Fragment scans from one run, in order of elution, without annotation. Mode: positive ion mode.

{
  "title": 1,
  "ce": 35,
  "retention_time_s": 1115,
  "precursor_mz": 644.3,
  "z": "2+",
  "mzs": [294.7, 324.7, 412.0, 456.5, 472.0, 553.7, 635.0, 644.0, 813.3, 813.9, 814.9],
  "intensities": [14.2, 8.1, 5.0, 17.8, 6.5, 9.6, 4.2, 5.1, 13.2, 100.0, 16.6]
}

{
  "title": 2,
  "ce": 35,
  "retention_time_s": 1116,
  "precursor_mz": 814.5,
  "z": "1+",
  "mzs": [574.1, 633.9],
  "intensities": [13.7, 100.0]
}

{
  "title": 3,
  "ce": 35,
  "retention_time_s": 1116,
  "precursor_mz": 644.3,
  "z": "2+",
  "mzs": [294.6, 324.6, 412.0, 456.0, 456.6, 457.6, 471.9, 473.0, 554.2, 635.1, 813.2, 813.9, 814.8],
  "intensities": [19.1, 7.7, 7.7, 8.3, 18.2, 5.1, 9.0, 8.3, 14.7, 5.6, 15.8, 100.0, 96.9]
}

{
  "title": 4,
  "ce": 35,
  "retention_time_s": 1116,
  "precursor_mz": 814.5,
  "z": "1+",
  "mzs": [574.3, 575.1, 634.1, 634.9],
  "intensities": [5.5, 10.9, 21.0, 100.0]
}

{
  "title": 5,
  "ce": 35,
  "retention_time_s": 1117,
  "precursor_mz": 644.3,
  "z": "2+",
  "mzs": [294.6, 324.6, 456.4, 472.0, 553.8, 644.0, 813.8, 814.9],
  "intensities": [8.6, 4.9, 23.3, 7.3, 11.5, 11.7, 100.0, 11.7]
}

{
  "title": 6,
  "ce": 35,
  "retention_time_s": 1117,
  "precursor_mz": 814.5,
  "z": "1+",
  "mzs": [574.1, 633.8],
  "intensities": [13.3, 100.0]
}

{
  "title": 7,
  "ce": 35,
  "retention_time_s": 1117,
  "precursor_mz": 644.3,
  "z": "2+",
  "mzs": [294.6, 324.6, 411.9, 456.4, 457.4, 471.9, 554.0, 813.3, 813.9, 814.9],
  "intensities": [21.1, 7.0, 7.0, 18.6, 6.8, 11.0, 15.8, 15.4, 85.6, 100.0]
}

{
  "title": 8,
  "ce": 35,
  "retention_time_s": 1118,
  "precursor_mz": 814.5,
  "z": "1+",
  "mzs": [574.2, 575.0, 634.1, 635.0],
  "intensities": [5.4, 12.4, 31.3, 100.0]
}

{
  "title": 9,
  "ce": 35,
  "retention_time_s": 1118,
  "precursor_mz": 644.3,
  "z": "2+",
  "mzs": [294.7, 456.5, 472.0, 553.8, 633.7, 813.1, 813.9, 814.9],
  "intensities": [10.6, 16.6, 7.1, 12.3, 4.5, 9.0, 100.0, 10.3]
}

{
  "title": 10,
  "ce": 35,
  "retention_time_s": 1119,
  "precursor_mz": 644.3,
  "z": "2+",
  "mzs": [294.6, 324.6, 411.9, 413.0, 456.1, 456.7, 457.5, 472.0, 473.0, 553.6, 554.3, 635.2, 644.1, 813.8, 814.9],
  "intensities": [21.2, 4.3, 8.1, 4.9, 16.3, 12.0, 4.5, 10.4, 9.7, 7.7, 8.8, 9.5, 18.1, 100.0, 97.6]
}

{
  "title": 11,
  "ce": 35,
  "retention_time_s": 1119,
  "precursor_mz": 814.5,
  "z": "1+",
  "mzs": [574.1, 633.8],
  "intensities": [12.9, 100.0]
}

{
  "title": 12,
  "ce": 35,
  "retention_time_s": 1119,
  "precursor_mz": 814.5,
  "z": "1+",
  "mzs": [574.1, 575.2, 634.0, 634.9, 814.7],
  "intensities": [4.3, 13.4, 29.3, 100.0, 4.0]
}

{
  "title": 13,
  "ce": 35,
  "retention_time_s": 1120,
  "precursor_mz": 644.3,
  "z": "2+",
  "mzs": [294.7, 412.1, 456.4, 471.9, 554.0, 634.0, 813.2, 813.9, 814.9],
  "intensities": [9.6, 6.4, 16.8, 8.4, 6.0, 5.0, 7.0, 100.0, 14.8]
}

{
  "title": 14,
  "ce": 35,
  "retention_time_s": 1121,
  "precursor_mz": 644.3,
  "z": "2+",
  "mzs": [294.6, 324.7, 412.0, 412.9, 456.4, 457.5, 471.8, 553.8, 554.4, 635.0, 644.0, 813.2, 813.9, 814.8],
  "intensities": [19.7, 6.4, 9.2, 4.2, 23.1, 8.3, 9.4, 7.8, 10.9, 6.6, 11.8, 10.6, 89.6, 100.0]
}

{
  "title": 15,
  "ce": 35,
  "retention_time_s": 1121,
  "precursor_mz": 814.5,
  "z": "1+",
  "mzs": [574.1, 633.3, 634.0],
  "intensities": [15.0, 11.3, 100.0]
}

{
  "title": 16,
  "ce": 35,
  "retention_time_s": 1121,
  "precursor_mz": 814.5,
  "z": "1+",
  "mzs": [574.2, 575.1, 634.1, 634.9, 814.7],
  "intensities": [5.7, 13.0, 34.3, 100.0, 4.5]
}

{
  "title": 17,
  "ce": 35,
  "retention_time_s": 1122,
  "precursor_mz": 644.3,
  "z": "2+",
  "mzs": [294.7, 324.7, 412.1, 455.7, 456.5, 471.9, 553.3, 553.9, 644.2, 813.1, 813.8, 814.9],
  "intensities": [15.1, 5.1, 9.8, 6.8, 14.7, 4.9, 4.0, 6.7, 15.0, 8.3, 100.0, 26.9]
}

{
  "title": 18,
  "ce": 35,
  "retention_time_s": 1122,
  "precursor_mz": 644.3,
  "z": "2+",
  "mzs": [294.6, 324.5, 412.0, 456.5, 457.5, 471.9, 473.0, 553.7, 554.4, 633.9, 644.0, 813.2, 813.9, 814.9],
  "intensities": [15.8, 6.3, 7.7, 20.9, 7.6, 10.5, 4.6, 7.8, 9.5, 5.0, 9.7, 12.6, 94.7, 100.0]
}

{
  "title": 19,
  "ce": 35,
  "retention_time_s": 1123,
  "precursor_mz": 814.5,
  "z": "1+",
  "mzs": [574.1, 633.8],
  "intensities": [12.8, 100.0]
}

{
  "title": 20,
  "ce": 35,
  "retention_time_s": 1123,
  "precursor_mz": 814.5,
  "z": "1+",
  "mzs": [575.0, 634.0, 635.0, 814.7],
  "intensities": [12.5, 28.9, 100.0, 9.4]
}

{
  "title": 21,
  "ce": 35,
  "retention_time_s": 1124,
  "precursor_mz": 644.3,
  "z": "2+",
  "mzs": [294.6, 324.7, 412.0, 456.4, 471.8, 553.2, 554.0, 634.1, 813.8, 815.0],
  "intensities": [12.1, 7.1, 6.0, 16.3, 6.6, 5.1, 7.0, 4.4, 100.0, 11.5]
}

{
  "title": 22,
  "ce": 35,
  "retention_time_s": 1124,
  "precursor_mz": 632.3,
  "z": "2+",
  "mzs": [294.7, 324.6, 456.3, 457.4, 542.3, 610.3, 611.1, 623.3, 627.9, 628.7, 755.2, 772.0, 773.0, 789.3, 790.0, 790.9],
  "intensities": [12.3, 7.3, 17.2, 9.6, 16.2, 7.0, 13.0, 10.3, 6.9, 4.8, 4.4, 6.3, 16.9, 4.1, 63.7, 100.0]
}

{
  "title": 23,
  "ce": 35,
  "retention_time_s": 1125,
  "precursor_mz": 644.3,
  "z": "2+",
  "mzs": [294.7, 295.7, 324.6, 412.0, 456.4, 457.4, 471.9, 472.9, 554.1, 635.1, 644.0, 813.2, 813.9, 814.9],
  "intensities": [17.0, 4.2, 6.8, 6.8, 26.1, 7.6, 8.7, 7.3, 13.7, 6.4, 4.9, 9.8, 68.0, 100.0]
}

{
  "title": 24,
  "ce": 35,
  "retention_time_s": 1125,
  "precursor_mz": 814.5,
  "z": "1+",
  "mzs": [574.0, 633.8],
  "intensities": [12.9, 100.0]
}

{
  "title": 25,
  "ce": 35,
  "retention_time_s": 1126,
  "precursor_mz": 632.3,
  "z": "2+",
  "mzs": [294.6, 456.0, 456.6, 457.7, 541.7, 592.3, 610.0, 611.2, 618.5, 622.8, 626.3, 627.8, 628.8, 632.0, 754.3, 755.3, 772.2, 773.3, 789.9, 791.0],
  "intensities": [20.4, 16.7, 21.5, 4.6, 5.9, 4.1, 15.2, 10.7, 4.5, 18.1, 5.7, 16.5, 9.8, 14.6, 5.0, 6.8, 9.5, 13.1, 100.0, 88.0]
}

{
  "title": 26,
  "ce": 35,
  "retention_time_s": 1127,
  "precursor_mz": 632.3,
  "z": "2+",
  "mzs": [294.7, 324.7, 456.5, 457.7, 541.7, 542.4, 610.0, 611.1, 623.1, 627.8, 628.9, 632.1, 772.1, 773.3, 789.8, 791.0],
  "intensities": [13.5, 4.3, 24.1, 8.8, 8.6, 4.9, 9.7, 14.7, 20.4, 13.8, 6.9, 9.5, 17.0, 9.6, 100.0, 94.8]
}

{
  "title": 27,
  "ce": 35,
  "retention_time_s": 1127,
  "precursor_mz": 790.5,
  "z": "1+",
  "mzs": [772.1],
  "intensities": [100.0]
}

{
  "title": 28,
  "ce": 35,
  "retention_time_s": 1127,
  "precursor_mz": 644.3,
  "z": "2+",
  "mzs": [294.5, 295.4, 324.6, 412.1, 435.7, 452.4, 456.3, 472.0, 515.9, 553.9, 577.7, 626.0, 626.9, 635.1, 643.9, 652.3, 812.9, 813.8, 814.8],
  "intensities": [9.4, 4.7, 3.4, 7.6, 3.3, 4.6, 18.4, 5.5, 5.5, 6.4, 6.8, 22.2, 10.9, 13.4, 100.0, 4.6, 5.0, 81.0, 43.7]
}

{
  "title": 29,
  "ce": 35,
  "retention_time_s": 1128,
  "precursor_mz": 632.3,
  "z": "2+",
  "mzs": [294.6, 324.7, 456.4, 541.8, 610.0, 622.9, 627.9, 632.2, 754.4, 772.0, 773.2, 789.8, 790.9],
  "intensities": [9.2, 4.9, 20.3, 12.6, 17.9, 12.8, 14.3, 11.8, 4.4, 11.6, 6.5, 100.0, 27.5]
}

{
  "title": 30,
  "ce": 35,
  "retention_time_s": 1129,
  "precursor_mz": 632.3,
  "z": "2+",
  "mzs": [294.6, 324.8, 456.3, 457.5, 541.9, 610.1, 611.0, 623.1, 624.0, 627.9, 628.9, 632.1, 754.2, 755.2, 772.1, 773.2, 789.9, 790.9],
  "intensities": [13.0, 5.7, 16.9, 5.6, 4.5, 8.7, 13.6, 13.8, 4.3, 17.1, 4.7, 8.5, 4.8, 4.6, 14.0, 9.8, 100.0, 88.9]
}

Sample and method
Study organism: Solanum lycopersicum
Instrument: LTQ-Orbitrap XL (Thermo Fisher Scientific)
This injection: organism: Solanum lycopersicum; dev stage: stage 2 fruit; cultivar: Micro-Tom; tissue: fruit; ecotype: Micro-Tom
Dataset: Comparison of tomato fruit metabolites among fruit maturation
